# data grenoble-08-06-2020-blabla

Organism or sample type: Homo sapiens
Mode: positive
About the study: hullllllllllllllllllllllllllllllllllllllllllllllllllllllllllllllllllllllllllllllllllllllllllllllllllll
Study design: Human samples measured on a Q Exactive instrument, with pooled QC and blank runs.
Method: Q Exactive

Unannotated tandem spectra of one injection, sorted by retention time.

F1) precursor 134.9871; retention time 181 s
(55.9352 181)
(72.9377 83)
(78.9976 118)
(79.0550 39)
(90.9483 73)
(93.0703 42)
(97.0081 999)
(106.9924 63)
(107.0494 60)
(107.0858 30)
(107.9509 24)
(108.9585 24)
(125.0027 277)
(125.9612 49)

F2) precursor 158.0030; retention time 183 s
(55.9352 86)
(70.0658 31)
(70.9426 30)
(78.9976 84)
(84.0449 40)
(97.0081 403)
(106.9923 237)
(111.9688 37)
(112.0761 58)
(112.1126 41)
(125.0027 999)
(128.9510 41)
(146.9613 53)
(153.9559 47)

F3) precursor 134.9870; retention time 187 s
(55.9352 183)
(60.9872 30)
(72.9378 90)
(78.9976 129)
(79.0549 48)
(90.9482 65)
(93.0703 38)
(97.0081 999)
(106.9922 64)
(107.0496 48)
(107.0858 27)
(107.9508 27)
(125.0026 298)
(125.9611 56)

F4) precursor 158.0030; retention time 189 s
(55.9352 85)
(70.9426 44)
(78.9977 94)
(84.0450 48)
(97.0081 413)
(106.9923 270)
(111.9686 47)
(112.0760 70)
(112.1124 43)
(125.0027 999)
(128.9510 44)
(135.9452 30)
(146.9610 64)
(153.9558 45)

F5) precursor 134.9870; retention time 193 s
(55.9352 183)
(72.9378 98)
(78.9976 124)
(79.0549 34)
(90.9482 43)
(93.0703 32)
(97.0080 999)
(106.9923 55)
(107.0493 52)
(107.0858 30)
(107.9506 31)
(108.9587 27)
(125.0026 263)
(125.9610 60)

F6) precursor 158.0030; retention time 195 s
(55.9352 111)
(70.0658 37)
(78.9976 85)
(84.0449 39)
(97.0081 404)
(106.9923 244)
(111.9687 44)
(112.0760 71)
(112.1123 49)
(125.0027 999)
(128.9509 55)
(129.9790 49)
(146.9615 71)
(153.9557 48)

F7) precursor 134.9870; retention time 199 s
(55.9352 149)
(60.9872 30)
(72.9378 88)
(78.9977 122)
(79.0548 34)
(90.9483 60)
(93.0704 37)
(97.0081 999)
(106.9924 57)
(107.0495 54)
(107.0858 28)
(107.9509 27)
(125.0026 279)
(125.9611 57)

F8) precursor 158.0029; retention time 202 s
(55.9352 117)
(70.9424 40)
(78.9976 87)
(84.0449 45)
(97.0080 448)
(106.9922 238)
(111.9688 56)
(112.0758 56)
(112.1121 43)
(125.0026 999)
(128.9508 52)
(129.9786 41)
(146.9613 83)
(153.9556 40)

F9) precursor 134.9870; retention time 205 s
(55.9352 189)
(71.9299 30)
(72.9379 99)
(78.9977 122)
(79.0548 42)
(90.9483 61)
(93.0704 36)
(97.0081 999)
(106.9922 55)
(107.0495 43)
(107.0859 27)
(108.9587 30)
(125.0026 281)
(125.9613 76)

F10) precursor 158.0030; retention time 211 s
(55.9352 117)
(70.0659 45)
(78.9976 111)
(84.0450 48)
(97.0081 430)
(106.9923 229)
(111.9687 58)
(112.0759 77)
(112.1123 48)
(125.0027 999)
(128.9508 60)
(135.9453 40)
(146.9615 73)
(153.9560 53)

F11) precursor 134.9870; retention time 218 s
(55.9352 182)
(71.9300 30)
(72.9378 94)
(78.9977 126)
(79.0548 37)
(89.9405 26)
(90.9482 63)
(93.0704 40)
(97.0081 999)
(106.9923 68)
(107.0495 50)
(108.9587 24)
(125.0027 312)
(125.9612 60)

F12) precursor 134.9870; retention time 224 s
(55.9352 173)
(60.9872 25)
(72.9378 73)
(78.9977 132)
(79.0549 39)
(90.9484 50)
(93.0704 26)
(97.0081 999)
(106.9924 55)
(107.0495 46)
(107.0860 28)
(108.9585 25)
(125.0027 270)
(125.9610 53)

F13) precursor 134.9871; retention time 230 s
(55.9352 186)
(60.9872 26)
(72.9378 89)
(78.9976 140)
(79.0547 39)
(90.9483 72)
(93.0707 32)
(97.0081 999)
(106.9922 49)
(107.0495 47)
(107.0861 27)
(107.9507 24)
(125.0027 283)
(125.9613 62)

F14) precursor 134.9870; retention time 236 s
(55.9352 178)
(72.9378 87)
(78.9976 129)
(79.0549 43)
(89.9403 24)
(90.9483 58)
(93.0703 30)
(97.0081 999)
(106.9924 51)
(107.0495 39)
(107.0859 25)
(107.9510 26)
(125.0027 280)
(125.9613 58)

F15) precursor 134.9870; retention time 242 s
(55.9352 183)
(72.9378 92)
(78.9977 139)
(79.0549 41)
(89.9405 24)
(90.9482 72)
(93.0704 31)
(97.0081 999)
(106.9923 56)
(107.0495 36)
(107.9508 25)
(108.9587 21)
(125.0028 284)
(125.9614 58)

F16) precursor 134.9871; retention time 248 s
(55.9353 178)
(72.9379 102)
(78.9977 117)
(79.0549 41)
(90.9484 76)
(93.0703 35)
(97.0081 999)
(106.9924 57)
(107.0495 49)
(107.0859 34)
(107.9511 31)
(108.9586 26)
(125.0027 273)
(125.9613 56)

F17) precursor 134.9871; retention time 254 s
(55.9352 188)
(60.9873 25)
(72.9378 101)
(78.9977 111)
(79.0548 33)
(90.9482 65)
(93.0703 35)
(97.0081 999)
(106.9922 57)
(107.0495 50)
(107.9508 27)
(108.9585 30)
(125.0027 255)
(125.9613 66)

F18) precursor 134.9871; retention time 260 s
(55.9352 215)
(72.9379 100)
(78.9977 127)
(79.0550 32)
(89.9404 33)
(90.9482 98)
(93.0704 28)
(97.0081 999)
(106.9923 54)
(107.0497 54)
(107.9509 37)
(108.9586 31)
(125.0027 252)
(125.9612 68)

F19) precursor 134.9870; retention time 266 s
(55.9352 208)
(72.9378 87)
(78.9976 116)
(79.0549 40)
(90.9481 79)
(93.0704 30)
(97.0081 999)
(106.9923 52)
(107.0495 47)
(107.0860 25)
(107.9510 38)
(108.9585 39)
(125.0026 288)
(125.9610 75)

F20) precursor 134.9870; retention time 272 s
(55.9352 195)
(60.9872 25)
(72.9378 102)
(78.9976 127)
(79.0549 32)
(89.9404 28)
(90.9483 73)
(93.0705 30)
(97.0081 999)
(106.9921 46)
(107.0495 40)
(107.9509 33)
(125.0027 279)
(125.9612 82)

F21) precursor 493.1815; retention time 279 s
(103.0546 40)
(110.0604 21)
(120.0810 999)
(131.0492 30)
(152.0705 102)
(166.0863 690)
(493.1817 67)

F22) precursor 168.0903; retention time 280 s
(103.0546 50)
(105.0613 35)
(120.0810 999)
(121.0844 255)
(122.0879 706)
(133.0556 31)
(168.0915 74)

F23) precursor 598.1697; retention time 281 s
(70.0660 22)
(140.0164 999)
(166.0322 145)
(167.0158 24)
(182.0269 557)
(208.0426 311)
(225.0685 32)
(254.0486 59)
(271.0744 977)

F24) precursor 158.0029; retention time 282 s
(55.9352 40)
(78.9977 124)
(97.0081 419)
(106.9923 280)
(112.0762 21)
(125.0027 999)
(128.9509 23)
(146.9614 29)
(148.0184 26)

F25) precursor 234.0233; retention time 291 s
(85.0288 22)
(110.0604 399)
(152.0706 999)
(154.0760 121)
(198.0759 33)
(234.0224 168)

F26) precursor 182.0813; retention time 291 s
(72.9388 32)
(80.0512 63)
(108.0463 999)
(109.0300 23)
(113.9657 58)
(122.0621 27)
(131.9761 44)
(136.0776 28)
(140.0184 75)
(140.0725 261)
(150.0573 39)
(159.9716 28)
(164.0734 28)
(182.0840 604)

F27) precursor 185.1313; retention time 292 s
(98.0619 125)
(100.0776 66)
(125.1092 229)
(126.0933 999)
(143.1199 137)
(185.1310 243)

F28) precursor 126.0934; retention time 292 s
(69.0351 16)
(70.0668 49)
(80.0512 36)
(84.9614 25)
(98.0619 458)
(108.0463 137)
(126.0933 999)

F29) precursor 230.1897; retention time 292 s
(97.0095 27)
(98.0619 83)
(100.0775 66)
(106.9939 23)
(125.0044 53)
(125.1093 304)
(126.0933 999)
(143.1199 152)
(185.1311 989)
(207.0475 60)

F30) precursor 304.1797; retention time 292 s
(60.0824 133)
(69.0716 103)
(85.0302 602)
(86.0982 38)
(97.0667 77)
(115.0774 72)
(125.0616 335)
(129.0566 144)
(143.0723 187)
(144.1041 29)
(161.0831 67)
(227.0944 79)
(245.1052 68)
(304.1797 999)

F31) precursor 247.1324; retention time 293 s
(69.0716 24)
(70.0305 300)
(74.0254 261)
(86.0982 999)
(88.0412 86)
(132.1039 359)
(155.1201 62)
(166.0887 23)
(183.1153 28)
(184.0994 31)
(201.1262 734)
(229.1205 44)
(247.1323 388)

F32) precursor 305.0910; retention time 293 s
(57.0351 46)
(60.0825 21)
(83.0509 22)
(85.0302 141)
(86.0335 30)
(95.0146 39)
(101.0616 56)
(113.0252 22)
(125.0617 30)
(126.0650 27)
(129.0566 999)
(141.0201 75)
(143.0719 21)
(144.0757 22)

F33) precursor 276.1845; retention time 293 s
(60.0824 105)
(69.0715 88)
(73.0664 23)
(85.0302 999)
(97.0666 29)
(103.0408 66)
(115.0773 48)
(144.1042 25)
(145.0517 68)
(196.0374 60)
(199.0999 21)
(217.1102 58)
(276.1843 809)

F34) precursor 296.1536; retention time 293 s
(60.0825 100)
(85.0302 999)
(107.0510 113)
(144.1037 29)
(237.0786 55)
(296.1533 674)

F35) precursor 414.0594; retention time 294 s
(125.0062 273)
(126.0140 427)
(136.0638 371)
(137.0677 152)
(144.0248 82)
(156.0247 144)
(162.0434 231)
(163.0473 107)
(166.0331 103)
(227.0085 176)
(241.0419 122)
(281.1029 139)
(282.1058 304)
(414.0588 999)

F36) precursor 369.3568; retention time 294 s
(67.0560 107)
(69.0716 102)
(81.0717 204)
(83.0874 92)
(93.0717 94)
(95.0874 206)
(105.0717 103)
(107.0875 94)
(109.1031 179)
(119.0874 94)
(135.1188 142)
(147.1189 245)
(161.1348 190)
(369.3566 999)

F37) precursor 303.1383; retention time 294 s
(110.0620 234)
(152.0728 999)

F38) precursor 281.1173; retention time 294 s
(83.0621 46)
(84.0462 257)
(107.0510 349)
(120.0673 75)
(129.0679 138)
(130.0518 720)
(135.0459 45)
(136.0638 999)
(147.0786 97)
(147.0938 106)
(152.0728 98)
(162.0433 503)
(192.0175 307)
(258.0584 69)

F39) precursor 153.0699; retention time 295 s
(93.0546 21)
(94.0386 28)
(110.0619 323)
(111.0653 999)
(112.0492 36)
(135.0655 31)

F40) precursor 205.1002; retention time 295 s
(118.0670 193)
(132.0827 69)
(143.0749 24)
(144.0828 144)
(146.0621 677)
(159.0940 88)
(170.0624 56)
(188.0733 999)
(205.1002 21)

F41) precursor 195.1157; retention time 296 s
(70.0669 385)
(81.0351 26)
(89.0616 86)
(92.0514 59)
(98.0619 167)
(109.9606 49)
(120.0463 999)
(133.0878 20)
(136.0493 41)
(138.0683 112)
(195.1159 774)

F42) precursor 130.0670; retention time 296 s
(56.0511 6)
(60.9881 10)
(70.0670 6)
(78.9989 28)
(84.0461 78)
(84.0826 113)
(85.0665 7)
(97.0095 200)
(103.0562 21)
(120.0256 50)
(128.0516 9)
(130.0671 999)

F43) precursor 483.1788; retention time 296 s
(111.0684 20)
(123.0684 124)
(124.0764 49)
(257.1065 39)
(259.0864 105)
(274.1100 31)
(275.1174 120)
(277.0968 352)
(291.1116 24)
(292.1201 96)
(307.1441 999)
(483.1787 943)

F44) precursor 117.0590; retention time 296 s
(55.0558 48)
(69.0353 92)
(70.0668 73)
(71.0701 291)
(72.0460 84)
(72.0825 515)
(79.9738 38)
(86.0619 55)
(90.0484 44)
(91.0560 141)
(115.0563 57)
(117.0592 999)

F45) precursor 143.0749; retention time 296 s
(69.0352 137)
(97.0095 76)
(97.0302 30)
(115.0513 68)
(116.0641 36)
(117.0591 25)
(117.0718 45)
(120.0255 346)
(125.0252 63)
(143.0748 999)

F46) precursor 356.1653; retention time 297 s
(72.0826 62)
(118.0670 164)
(123.0683 96)
(130.0675 43)
(132.0824 77)
(144.0824 85)
(146.0621 553)
(159.0942 64)
(188.0733 994)
(205.1000 999)
(261.1015 292)
(262.1093 182)
(277.1331 985)
(333.9730 128)

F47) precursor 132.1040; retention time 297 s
(69.0715 39)
(86.0982 999)
(104.0515 21)
(105.0717 86)
(113.0330 23)
(115.0564 114)
(117.0592 427)
(130.0669 74)

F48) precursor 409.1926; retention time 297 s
(118.0671 112)
(132.0828 58)
(143.0751 24)
(144.0826 82)
(146.0621 570)
(159.0940 45)
(170.0623 39)
(188.0732 999)
(205.1001 971)

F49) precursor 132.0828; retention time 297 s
(69.0716 27)
(86.0983 447)
(90.0566 9)
(96.9537 11)
(105.0720 26)
(115.0561 42)
(117.0593 150)
(130.0668 20)
(132.0827 999)

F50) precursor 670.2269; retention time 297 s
(118.0671 73)
(132.0829 25)
(144.0830 96)
(146.0621 478)
(159.0933 54)
(170.0626 31)
(188.0732 999)
(205.1001 835)
(409.1912 141)
(466.1339 73)

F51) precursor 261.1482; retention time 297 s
(69.0716 73)
(84.0462 490)
(86.0982 999)
(108.0463 100)
(130.0518 131)
(132.1039 615)
(170.1201 27)
(182.0839 98)
(198.1153 144)
(244.1214 126)
(261.1483 369)

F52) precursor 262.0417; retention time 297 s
(84.0461 38)
(86.0982 63)
(87.1015 51)
(108.0463 948)
(121.0666 63)
(125.0491 35)
(140.0725 126)
(149.0619 56)
(150.0573 38)
(167.0600 38)
(182.0838 999)
(185.0835 49)
(245.0877 77)
(262.0415 286)

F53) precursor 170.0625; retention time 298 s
(55.9359 40)
(70.9595 19)
(88.9704 31)
(93.0592 21)
(97.0093 27)
(115.0561 185)
(124.0775 17)
(128.9527 217)
(142.0672 171)
(146.9635 185)
(146.9833 26)
(148.0206 27)
(152.0725 22)
(170.0624 999)

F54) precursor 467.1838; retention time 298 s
(73.0301 23)
(85.0302 22)
(123.0684 323)
(230.1195 58)
(245.1065 122)
(247.1219 24)
(257.1076 26)
(258.1145 27)
(261.1017 153)
(275.1172 112)
(276.1257 21)
(291.1490 999)
(467.1835 969)

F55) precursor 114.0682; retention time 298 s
(68.0512 80)
(69.0714 24)
(70.0666 11)
(72.0460 24)
(72.9389 106)
(73.0484 15)
(86.0617 20)
(86.0731 110)
(90.9496 53)
(91.0023 14)
(91.0591 59)
(104.0837 28)
(108.9601 11)
(114.0681 999)

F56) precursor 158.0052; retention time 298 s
(55.9360 28)
(56.0511 26)
(78.9988 110)
(95.0874 101)
(97.0094 421)
(106.9938 250)
(112.0775 30)
(112.1140 190)
(120.0256 21)
(125.0045 999)
(130.0670 131)
(148.0205 59)

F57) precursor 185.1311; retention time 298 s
(84.9615 53)
(85.0302 53)
(98.0619 116)
(100.0776 64)
(114.9581 27)
(116.9737 38)
(125.1092 221)
(126.0933 999)
(132.9688 32)
(143.1199 139)
(185.1311 224)

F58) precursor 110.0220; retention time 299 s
(72.9388 26)
(78.0005 77)
(87.0058 999)
(88.0059 23)
(96.0111 131)

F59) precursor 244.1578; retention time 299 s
(55.0559 22)
(60.0824 49)
(83.0509 118)
(85.0302 999)
(101.0616 36)
(142.0520 22)
(144.1040 21)
(185.0835 240)
(198.1152 30)
(244.1576 353)

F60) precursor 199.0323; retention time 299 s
(55.9360 53)
(74.0982 373)
(78.9988 88)
(97.0094 243)
(100.0776 112)
(106.9938 340)
(125.0044 999)
(128.9527 66)
(140.1090 81)
(146.9633 78)
(148.0206 46)
(153.1409 97)
(158.0051 370)
(176.0159 383)

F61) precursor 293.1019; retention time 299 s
(56.0511 55)
(60.0460 50)
(74.0618 108)
(76.0412 43)
(84.0462 44)
(86.0618 171)
(88.0412 101)
(102.0569 71)
(114.0569 156)
(132.0675 688)
(136.0775 63)
(160.0627 999)
(182.0836 42)
(293.1011 411)

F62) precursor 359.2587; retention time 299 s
(67.0558 41)
(70.0668 59)
(84.0826 859)
(120.0830 38)
(130.0882 284)
(154.1246 60)
(172.1351 47)
(238.1836 87)
(240.1989 71)
(256.1944 97)
(284.1889 57)
(301.2162 736)
(341.3102 59)
(359.2589 999)

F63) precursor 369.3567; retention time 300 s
(67.0559 80)
(69.0716 106)
(81.0716 181)
(83.0873 86)
(93.0717 77)
(95.0874 209)
(105.0717 87)
(107.0874 75)
(109.1031 163)
(119.0875 84)
(135.1188 129)
(147.1189 214)
(161.1348 180)
(369.3565 999)

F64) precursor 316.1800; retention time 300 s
(57.0353 17)
(60.0825 136)
(81.0717 118)
(85.0302 825)
(109.0667 199)
(127.0771 26)
(137.0617 329)
(144.1040 44)
(155.0725 28)
(211.0994 97)
(239.0953 17)
(257.1053 47)
(316.1800 999)

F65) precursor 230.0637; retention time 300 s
(55.0559 144)
(97.0094 305)
(106.9938 95)
(125.0044 256)
(126.0933 77)
(148.0205 123)
(151.0567 76)
(161.0411 348)
(171.0252 77)
(179.0520 666)
(185.1308 72)
(189.0364 999)
(207.0473 663)
(225.0580 184)

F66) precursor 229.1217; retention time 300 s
(70.0668 87)
(72.0825 171)
(84.0461 181)
(86.0981 95)
(115.0522 268)
(118.0883 119)
(138.0934 99)
(155.1201 395)
(179.0526 92)
(183.1154 999)
(188.0730 85)
(189.0368 172)
(207.0470 111)
(229.1241 95)

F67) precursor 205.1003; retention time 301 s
(118.0670 201)
(132.0828 72)
(143.0750 27)
(144.0828 136)
(146.0621 678)
(159.0935 70)
(170.0624 46)
(188.0733 999)
(205.1004 22)

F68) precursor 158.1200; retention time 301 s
(55.9360 24)
(56.0511 67)
(67.0560 22)
(69.0716 120)
(70.0668 23)
(74.0254 67)
(78.9988 54)
(95.0874 212)
(97.0095 122)
(106.9938 99)
(112.1140 999)
(125.0045 286)
(158.1197 120)

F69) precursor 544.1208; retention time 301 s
(94.0668 34)
(122.0618 34)
(185.0548 97)
(198.0631 26)
(289.0693 40)
(292.0937 51)
(302.0775 62)
(304.0932 649)
(306.1097 33)
(316.0935 139)
(320.0884 209)
(334.1045 31)
(366.0768 290)
(544.1205 999)

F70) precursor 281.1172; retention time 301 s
(70.0304 265)
(74.0254 127)
(84.0462 60)
(103.0560 30)
(107.0510 110)
(120.0827 999)
(129.0681 36)
(130.0518 185)
(147.0787 29)
(148.0271 60)
(152.0728 28)
(166.0885 309)
(235.1108 366)
(281.1174 364)

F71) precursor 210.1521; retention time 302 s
(110.0983 20)
(164.1457 688)
(210.1518 999)

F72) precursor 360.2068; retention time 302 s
(60.0825 82)
(79.0561 42)
(85.0302 119)
(93.0717 74)
(95.0509 67)
(97.0666 231)
(121.0667 49)
(135.0823 37)
(139.0773 374)
(144.1039 41)
(157.0882 97)
(239.0946 101)
(265.1106 127)
(360.2064 999)

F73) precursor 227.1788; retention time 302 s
(55.0559 91)
(83.0873 68)
(100.1140 999)
(125.0728 146)
(153.0677 24)
(209.1317 167)
(209.1676 202)
(227.1785 546)

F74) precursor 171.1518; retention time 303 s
(69.0352 225)
(72.0461 223)
(79.0560 896)
(83.0509 310)
(89.0728 272)
(97.0094 252)
(107.0510 914)
(111.0459 328)
(125.0616 257)
(129.0566 447)
(135.0460 999)
(148.0206 278)
(153.0567 217)
(171.1516 378)

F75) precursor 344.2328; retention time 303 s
(70.0668 193)
(72.0825 54)
(86.0984 160)
(89.0615 697)
(116.0724 473)
(133.0880 307)
(152.0729 173)
(166.0340 39)
(177.1146 79)
(201.1261 78)
(208.0455 75)
(300.0288 70)
(313.0894 110)
(327.2055 999)

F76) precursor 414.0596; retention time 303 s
(85.0124 51)
(104.1087 80)
(112.0410 142)
(125.0066 116)
(126.0140 557)
(126.0391 68)
(136.0413 50)
(144.0246 171)
(169.0453 57)
(179.0476 136)
(182.0282 46)
(184.0758 102)
(370.0690 300)
(414.0592 999)

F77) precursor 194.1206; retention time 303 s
(58.0667 151)
(63.0081 23)
(69.0716 86)
(82.9349 27)
(105.0719 24)
(107.0510 68)
(115.0773 42)
(135.0460 582)
(141.9722 81)
(149.0617 30)
(152.0189 23)
(170.9752 67)
(177.0760 64)
(194.1203 999)

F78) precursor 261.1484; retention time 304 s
(84.0462 225)
(86.0982 446)
(121.0668 442)
(122.0701 999)
(130.0514 54)
(132.1038 300)
(139.0967 132)
(181.1079 353)
(197.1313 60)
(198.1153 61)
(202.0275 112)
(219.0543 107)
(233.1065 65)
(261.1474 151)

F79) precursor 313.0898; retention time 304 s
(108.0461 63)
(130.0518 73)
(140.0184 690)
(149.0075 72)
(166.0344 694)
(182.0295 268)
(184.0452 58)
(194.0295 66)
(208.0456 999)
(225.0726 156)
(253.0673 66)
(271.0784 252)
(295.0786 188)
(313.0892 409)

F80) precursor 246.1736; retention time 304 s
(57.0715 38)
(60.0824 75)
(85.0302 999)
(85.0665 25)
(187.0991 138)
(246.1734 520)

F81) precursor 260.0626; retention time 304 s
(93.0718 41)
(103.0564 20)
(121.0667 999)
(138.0933 125)
(180.1044 263)
(201.0242 113)
(218.0512 103)
(260.0622 449)

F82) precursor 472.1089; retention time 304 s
(65.0403 47)
(93.0355 44)
(93.0592 36)
(108.0463 94)
(134.0620 193)
(136.0777 108)
(146.0730 37)
(160.0895 41)
(162.0682 29)
(188.0845 82)
(190.0998 32)
(194.0409 34)
(198.0247 153)
(296.0740 999)

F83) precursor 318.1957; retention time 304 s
(55.0557 47)
(60.0824 147)
(83.0874 183)
(85.0302 690)
(93.0714 31)
(95.0873 33)
(111.0822 73)
(121.0667 44)
(139.0772 72)
(144.1039 38)
(157.0882 195)
(175.0988 284)
(259.1211 84)
(318.1953 999)

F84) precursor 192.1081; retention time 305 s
(61.0123 267)
(69.0716 999)
(73.0665 164)
(87.0282 63)
(97.0666 255)
(115.0772 489)
(128.0212 27)
(128.1092 49)
(175.0812 921)
(192.1062 34)

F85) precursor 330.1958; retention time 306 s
(60.0825 126)
(79.0560 25)
(81.0717 58)
(85.0302 604)
(95.0875 119)
(105.0718 70)
(106.0517 23)
(109.0665 22)
(123.0824 356)
(144.1039 36)
(151.0775 258)
(169.0883 58)
(253.1108 32)
(330.1956 999)

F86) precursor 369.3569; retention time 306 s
(67.0559 78)
(69.0717 79)
(81.0717 166)
(83.0873 80)
(95.0874 179)
(105.0719 84)
(107.0875 78)
(109.1031 151)
(119.0875 86)
(135.1188 125)
(147.1190 212)
(161.1348 170)
(193.0523 128)
(369.3565 999)

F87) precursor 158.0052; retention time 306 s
(55.0558 46)
(55.9360 28)
(78.9988 112)
(83.0510 141)
(97.0095 417)
(106.9938 252)
(112.0778 21)
(112.1139 59)
(120.0256 21)
(125.0045 999)
(130.0099 25)
(130.0670 20)
(148.0206 53)

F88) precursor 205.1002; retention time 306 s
(118.0671 182)
(120.0829 70)
(130.0669 22)
(132.0829 78)
(143.0750 22)
(144.0828 138)
(146.0621 672)
(159.0939 81)
(170.0626 54)
(188.0733 999)
(205.1004 33)

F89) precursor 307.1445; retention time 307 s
(123.0687 53)
(200.0723 48)
(215.0961 37)
(227.0955 16)
(228.1044 16)
(243.0909 114)
(244.0983 23)
(257.1073 18)
(258.0907 16)
(259.1225 382)
(275.1175 289)
(289.1334 26)
(290.1412 339)
(307.1443 999)

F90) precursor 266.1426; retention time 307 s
(60.0824 55)
(85.0302 999)
(105.0353 85)
(207.0682 156)
(266.1424 480)

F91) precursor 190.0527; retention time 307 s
(58.9966 44)
(69.0716 41)
(86.0983 39)
(101.0439 102)
(162.0573 999)
(173.0658 41)
(190.0526 700)
